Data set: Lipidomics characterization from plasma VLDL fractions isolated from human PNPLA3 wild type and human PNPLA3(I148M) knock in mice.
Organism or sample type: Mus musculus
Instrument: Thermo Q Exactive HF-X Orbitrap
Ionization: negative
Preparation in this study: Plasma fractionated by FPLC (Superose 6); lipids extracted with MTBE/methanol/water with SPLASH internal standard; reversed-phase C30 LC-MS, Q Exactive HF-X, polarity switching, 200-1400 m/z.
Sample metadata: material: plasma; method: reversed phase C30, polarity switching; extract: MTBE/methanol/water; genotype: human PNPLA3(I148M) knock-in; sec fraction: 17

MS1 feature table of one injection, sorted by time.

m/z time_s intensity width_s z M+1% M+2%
472.936 675 7.0e4 19 - - -
367.135 676 7.1e4 13 - - -
702.589 676 5.7e4 5 - - -
357.116 677 6.4e4 21 - - -
456.898 677 5.3e4 11 - - -
735.583 678 7.3e4 22 - - -
376.068 679 9.0e4 25 - - -
652.829 679 7.7e4 9 - - -
800.545 679 6.7e4 6 - - -
346.998 679 6.4e4 11 - - -
244.114 680 9.5e4 57 - - -
343.124 680 7.9e4 8 - - -
616.870 680 5.1e4 9 - - -
357.064 681 5.9e4 10 - - -
256.956 682 6.5e4 9 - - -
294.179 682 5.0e4 12 - - -
248.829 683 1.1e5 53 - - -
249.964 683 9.8e4 14 - - -
814.601 684 7.8e4 27 - - -
262.990 684 7.2e4 12 - - -
317.096 684 5.9e4 9 - - -
443.151 684 5.5e4 9 - - -
482.958 685 1.1e5 4 - - -
212.988 685 5.0e4 8 - - -
243.060 686 8.8e4 13 - - -
208.073 686 7.9e4 34 - - -
439.416 686 7.7e4 9 - - -
249.010 687 1.4e5 6 - - -
280.090 687 7.9e4 19 - - -
253.145 688 7.1e4 12 - - -
369.103 688 6.7e4 30 - - -
248.937 689 1.1e5 12 - - -
552.943 690 1.1e5 16 - - -
325.185 690 7.9e4 37 - - -
249.120 690 7.7e4 7 - - -
362.876 690 5.8e4 8 - - -
294.954 691 6.5e4 12 - - -
301.525 692 7.9e4 23 - - -
642.807 692 7.7e4 27 - - -
367.135 692 6.2e4 9 - - -
582.882 694 7.4e4 17 - - -
287.070 694 6.5e4 13 - - -
247.795 695 7.3e4 5 - - -
453.432 695 6.7e4 19 - - -
536.864 696 6.5e4 14 - - -
443.151 696 7.4e4 7 - - -
439.416 696 6.2e4 7 - - -
250.160 697 9.2e4 19 - - -
384.948 697 7.8e4 40 - - -
248.730 698 1.4e5 16 - - -
237.076 698 7.5e4 23 - - -
262.990 698 7.4e4 20 - - -
357.117 698 7.1e4 27 - - -
355.087 698 6.7e4 15 - - -
249.117 699 9.7e4 50 - - -
550.945 699 6.8e4 13 - - -
726.646 700 9.3e4 67 - - -
249.964 700 7.5e4 5 - - -
425.401 700 7.2e4 12 - - -
212.965 700 6.7e4 10 - - -
316.961 700 5.2e4 7 - - -
353.955 701 8.6e4 20 - - -
482.958 702 1.1e5 21 - - -
346.998 703 7.6e4 15 - - -
294.954 705 8.1e4 7 - - -
762.603 708 7.6e4 14 - - -
472.936 708 5.7e4 7 - - -
236.930 710 1.2e5 60 - - -
280.090 710 1.0e5 9 - - -
287.069 710 6.9e4 15 - - -
250.160 711 1.0e5 30 - - -
230.041 711 6.8e4 5 - - -
507.207 711 5.6e4 9 - - -
455.412 711 8.7e4 27 - - -
224.965 712 1.4e5 43 - - -
552.942 712 6.4e4 11 - - -
301.526 712 6.3e4 13 - - -
640.810 713 8.1e4 31 - - -
253.145 713 8.0e4 5 - - -
218.078 714 7.5e4 11 - - -
590.899 715 5.6e4 10 - - -
247.795 716 9.2e4 29 - - -
300.081 716 8.3e4 13 - - -
243.061 717 9.1e4 28 - - -
690.957 717 5.2e4 8 - - -
357.117 718 8.3e4 10 - - -
399.960 718 6.6e4 14 - - -
249.964 719 1.1e5 6 - - -
814.602 719 8.0e4 12 - - -
828.565 720 2.1e5 8 - - -
799.611 720 1.8e5 18 - - -
812.629 720 1.2e5 11 - - -
208.073 720 6.8e4 14 - - -
376.068 720 6.0e4 7 - - -
304.914 720 5.9e4 11 - - -
362.876 721 6.9e4 33 - - -
552.943 722 9.4e4 12 - - -
424.889 722 5.5e4 7 - - -
840.948 723 8.6e4 8 - - -
202.918 723 6.6e4 8 - - -
514.894 724 1.3e5 17 - - -
634.881 724 8.6e4 15 - - -
231.048 725 6.6e4 25 - - -
200.919 725 5.1e4 15 - - -
624.860 727 8.8e4 54 - - -
735.583 727 8.5e4 19 - - -
747.613 727 1.7e5 34 - - -
357.117 727 8.3e4 10 - - -
287.070 727 8.1e4 15 - - -
610.843 728 7.1e4 13 - - -
284.943 728 6.2e4 9 - - -
353.955 729 9.8e4 10 - - -
415.925 730 5.0e4 11 - - -
778.639 731 1.5e5 14 - - -
218.078 731 8.5e4 15 - - -
568.892 732 1.9e5 17 - - -
249.117 732 1.0e5 30 - - -
622.797 732 1.0e5 12 - - -
249.014 732 9.8e4 4 - - -
311.169 732 8.8e4 35 - - -
582.909 732 8.2e4 30 - - -
524.820 733 1.2e5 14 - - -
572.822 734 1.9e5 12 - - -
566.893 734 1.7e5 12 - - -
498.971 734 1.1e5 11 - - -
598.858 734 9.0e4 12 - - -
544.852 734 9.0e4 15 - - -
467.448 734 8.3e4 27 - - -
448.997 734 7.5e4 10 - - -
436.979 734 6.8e4 12 - - -
574.819 734 2.1e5 12 - - -
570.826 734 1.6e5 12 - - -
357.064 734 1.4e5 16 - - -
499.436 734 1.3e5 13 - - -
424.934 734 1.3e5 8 - - -
358.086 734 1.1e5 24 - - -
411.385 734 9.9e4 25 - - -
473.940 734 9.3e4 7 - - -
555.499 734 8.9e4 13 - - -
582.844 734 6.4e4 8 - - -
432.984 734 5.8e4 11 - - -
508.869 735 1.7e5 12 - - -
530.935 735 1.5e5 12 - - -
496.851 735 1.4e5 11 - - -
454.901 735 1.3e5 10 - - -
413.091 735 1.3e5 17 - - -
690.957 735 1.3e5 13 - - -
342.054 735 1.2e5 7 - - -
236.106 735 1.2e5 18 - - -
537.868 735 1.0e5 11 - - -
488.949 735 9.1e4 11 - - -
476.905 735 7.3e4 11 - - -
221.154 735 5.0e4 5 - - -
422.937 736 1.2e5 11 - - -
727.601 736 1.0e5 17 - - -
458.956 736 1.0e5 5 - - -
245.989 736 9.1e4 48 - - -
481.464 736 8.6e4 19 - - -
772.959 736 8.2e4 14 - - -
544.828 736 7.4e4 10 - - -
574.795 736 7.2e4 8 - - -
407.169 736 7.0e4 8 - - -
301.526 736 6.5e4 25 - - -
532.932 737 1.9e5 12 - - -
534.867 737 1.9e5 12 - - -
590.833 737 1.7e5 12 - - -
540.834 737 1.5e5 13 - - -
527.467 737 1.3e5 12 - - -
576.816 737 1.3e5 11 - - -
600.854 737 1.2e5 11 - - -
688.959 737 1.1e5 15 - - -
558.869 737 9.8e4 10 - - -
453.432 737 9.7e4 24 - - -
510.866 737 8.9e4 10 - - -
496.974 737 8.7e4 12 - - -
438.949 737 6.7e4 11 - - -
501.910 737 6.7e4 11 - - -
472.911 738 1.9e5 12 - - -
474.908 738 1.6e5 9 - - -
564.896 738 1.5e5 12 - - -
722.619 738 1.5e5 9 1 50 -
528.814 738 1.4e5 12 - - -
208.073 738 1.4e5 17 - - -
918.615 738 1.4e5 7 - - -
526.817 738 1.2e5 14 - - -
507.901 738 1.2e5 12 - - -
844.949 738 1.0e5 21 - - -
620.800 738 9.0e4 11 - - -
592.830 738 8.8e4 7 - - -
488.862 738 8.4e4 13 - - -
384.084 738 6.2e4 10 - - -
292.091 738 6.1e4 19 - - -
503.907 739 1.9e5 12 - - -
480.961 739 1.9e5 13 - - -
505.904 739 1.8e5 12 - - -
470.914 739 1.8e5 12 - - -
474.933 739 1.6e5 12 - - -
517.922 739 1.5e5 12 - - -
602.853 739 1.2e5 21 - - -
469.946 739 1.1e5 11 - - -
425.401 739 1.1e5 21 - - -
699.620 739 9.8e4 17 - - -
502.882 739 7.9e4 12 - - -
450.994 739 7.6e4 11 - - -
386.130 739 7.1e4 13 - - -
562.899 739 5.7e4 8 - - -
542.830 740 1.5e5 12 - - -
534.930 740 1.4e5 15 - - -
253.145 740 1.3e5 18 - - -
538.837 740 1.2e5 12 - - -
414.125 740 9.3e4 22 - - -
290.120 740 8.0e4 8 - - -
510.891 740 7.7e4 11 - - -
428.102 740 7.1e4 10 - - -
543.028 740 6.4e4 6 - - -
434.981 741 1.3e5 12 - - -
701.586 741 1.1e5 20 - - -
524.908 741 1.0e5 8 - - -
209.154 741 9.9e4 11 - - -
397.369 741 9.0e4 28 - - -
317.097 741 9.0e4 59 - - -
331.113 741 6.9e4 9 - - -
224.963 742 1.3e5 7 - - -
876.523 742 1.3e5 8 - - -
726.644 742 1.3e5 33 - - -
249.963 742 1.3e5 7 - - -
248.829 742 1.2e5 98 - - -
552.943 742 1.1e5 28 - - -
485.959 742 9.9e4 11 - - -
262.990 742 9.5e4 23 - - -
462.889 742 9.1e4 12 - - -
483.443 742 8.6e4 41 - - -
457.167 742 7.7e4 6 - - -
794.952 742 6.6e4 13 - - -
485.163 742 5.7e4 7 - - -
372.114 742 1.8e5 13 - - -
248.730 742 1.8e5 14 - - -
249.214 742 1.3e5 16 - - -
770.962 742 1.3e5 15 - - -
793.630 742 7.4e4 12 - - -
372.127 743 8.7e4 35 - - -
642.807 743 8.0e4 8 - - -
247.795 743 7.7e4 13 - - -
656.823 744 1.3e5 36 - - -
538.927 744 1.3e5 8 - - -
267.068 744 1.3e5 59 - - -
809.539 744 1.1e5 7 - - -
212.882 744 6.1e4 5 - - -
383.354 744 5.3e4 10 - - -
640.810 745 8.1e4 27 - - -
638.813 745 7.9e4 21 - - -
362.942 745 7.0e4 6 - - -
315.082 745 6.6e4 17 - - -
325.185 746 8.8e4 14 - - -
224.967 747 1.3e5 32 - - -
403.093 747 5.0e4 13 - - -
652.829 748 9.4e4 18 - - -
576.883 748 6.5e4 23 - - -
314.910 750 2.0e5 5 - - -
762.510 750 1.9e5 8 1 49 -
339.905 750 1.3e5 90 - - -
285.909 750 7.9e4 13 - - -
249.117 750 1.0e5 82 - - -
249.219 750 6.4e4 5 - - -
616.870 751 8.4e4 24 - - -
287.069 751 8.3e4 29 - - -
249.023 752 1.4e5 12 - - -
224.962 752 1.2e5 4 - - -
229.108 752 5.7e4 10 - - -
262.990 753 9.1e4 5 - - -
346.997 753 7.3e4 29 - - -
200.919 753 6.8e4 12 - - -
894.549 754 7.4e4 8 - - -
209.154 754 5.4e4 9 - - -
344.091 755 6.1e4 13 - - -
250.161 757 7.4e4 6 - - -
658.820 757 6.2e4 10 - - -
610.843 758 8.2e4 20 - - -
756.945 758 8.1e4 13 - - -
852.577 759 1.9e5 11 - - -
247.795 759 8.7e4 16 - - -
249.115 759 6.9e4 19 - - -
582.882 759 6.7e4 24 - - -
397.369 759 6.0e4 14 - - -
358.087 759 5.6e4 5 - - -
770.961 759 5.1e4 5 - - -
311.169 761 7.6e4 14 - - -
542.855 762 4.9e4 7 - - -
649.554 763 1.2e5 21 1 52 -
384.949 763 8.0e4 33 - - -
278.111 763 6.6e4 9 - - -
262.990 763 5.3e4 4 - - -
362.942 764 7.4e4 19 - - -
250.160 765 9.5e4 27 - - -
403.094 765 7.3e4 7 - - -
481.464 766 5.7e4 16 - - -
534.932 767 9.0e4 18 - - -
638.813 767 7.6e4 7 - - -
602.855 767 5.2e4 6 - - -
399.960 768 7.4e4 5 - - -
458.895 768 5.5e4 10 - - -
870.550 769 1.2e5 10 - - -
413.091 769 7.1e4 6 - - -
239.067 769 6.1e4 5 - - -
218.078 769 5.9e4 9 - - -
770.962 769 5.2e4 6 - - -
610.843 770 8.4e4 14 - - -
231.048 770 7.4e4 25 - - -
358.087 770 7.2e4 5 - - -
414.125 770 6.7e4 11 - - -
315.082 770 6.4e4 12 - - -
514.922 770 5.4e4 6 - - -
249.964 771 1.1e5 19 - - -
248.937 771 1.1e5 8 - - -
540.924 771 7.4e4 5 - - -
325.184 771 6.9e4 16 - - -
245.989 772 8.7e4 16 - - -
456.898 772 5.5e4 14 - - -
224.966 773 1.3e5 8 - - -
735.583 773 8.8e4 36 - - -
212.965 773 7.5e4 19 - - -
840.947 773 6.0e4 15 - - -
634.881 773 5.3e4 15 - - -
237.076 774 8.9e4 64 - - -
249.120 774 8.6e4 24 - - -
466.945 774 7.5e4 26 - - -
582.883 774 6.8e4 4 - - -
658.820 775 5.7e4 12 - - -
357.117 776 8.0e4 5 - - -
355.087 776 6.2e4 7 - - -
829.582 777 1.2e5 14 - - -
514.894 777 1.1e5 42 - - -
294.954 777 8.4e4 45 - - -
247.795 777 6.6e4 18 - - -
317.966 778 2.0e5 6 - - -
362.876 778 1.6e5 7 - - -
239.903 778 8.4e4 11 - - -
210.884 779 1.9e5 5 - - -
259.936 779 6.5e4 10 - - -
427.157 779 5.5e4 8 - - -
598.922 780 5.2e4 9 - - -
756.945 781 8.4e4 13 - - -
452.923 782 1.3e5 20 - - -
384.948 782 6.3e4 7 - - -
262.990 783 7.1e4 20 - - -
378.919 784 1.9e5 39 - - -
249.220 784 7.8e4 11 - - -
249.964 786 1.4e5 11 - - -
396.892 786 1.2e5 25 - - -
280.090 786 9.3e4 43 - - -
666.845 786 6.2e4 10 - - -
608.847 787 1.9e5 23 - - -
232.932 788 1.0e5 5 - - -
522.910 788 9.3e4 12 - - -
285.909 788 6.5e4 7 - - -
550.880 789 1.9e5 15 - - -
224.963 789 1.5e5 42 - - -
514.922 789 1.4e5 15 - - -
927.565 789 1.3e5 12 - - -
550.946 789 1.2e5 24 - - -
455.152 789 1.2e5 18 - - -
385.135 789 9.7e4 21 - - -
777.635 789 8.7e4 13 - - -
329.158 789 8.2e4 6 - - -
230.041 789 7.8e4 199 - - -
542.855 789 7.7e4 9 - - -
719.588 789 7.6e4 6 - - -
840.946 789 6.9e4 10 - - -
235.919 789 6.8e4 5 - - -
301.526 789 6.3e4 9 - - -
355.088 790 1.7e5 14 - - -
1001.568 790 1.7e5 12 1 61 -
536.930 790 1.5e5 22 - - -
654.826 790 1.4e5 38 - - -
556.871 790 1.2e5 9 - - -
624.859 790 1.1e5 36 - - -
586.838 790 1.0e5 25 - - -
590.898 790 8.5e4 29 - - -
480.960 790 8.3e4 13 - - -
588.835 790 8.1e4 14 - - -
573.892 790 7.1e4 17 - - -
299.098 790 2.0e5 25 - - -
536.864 790 1.7e5 13 - - -
793.631 790 1.4e5 15 - - -
540.859 790 1.4e5 13 - - -
472.936 790 1.2e5 13 - - -
458.895 790 1.2e5 18 - - -
253.145 790 1.1e5 17 - - -
486.952 790 1.1e5 12 - - -
527.467 790 1.1e5 13 - - -
456.898 790 1.0e5 17 - - -
492.857 790 1.0e5 18 - - -
738.588 790 9.9e4 6 - - -
1069.556 790 8.9e4 10 - - -
230.098 790 8.5e4 10 - - -
548.883 790 8.5e4 6 - - -
772.959 790 7.9e4 13 - - -
864.587 790 7.6e4 9 - - -
508.870 790 6.6e4 11 - - -
356.978 790 6.5e4 10 - - -
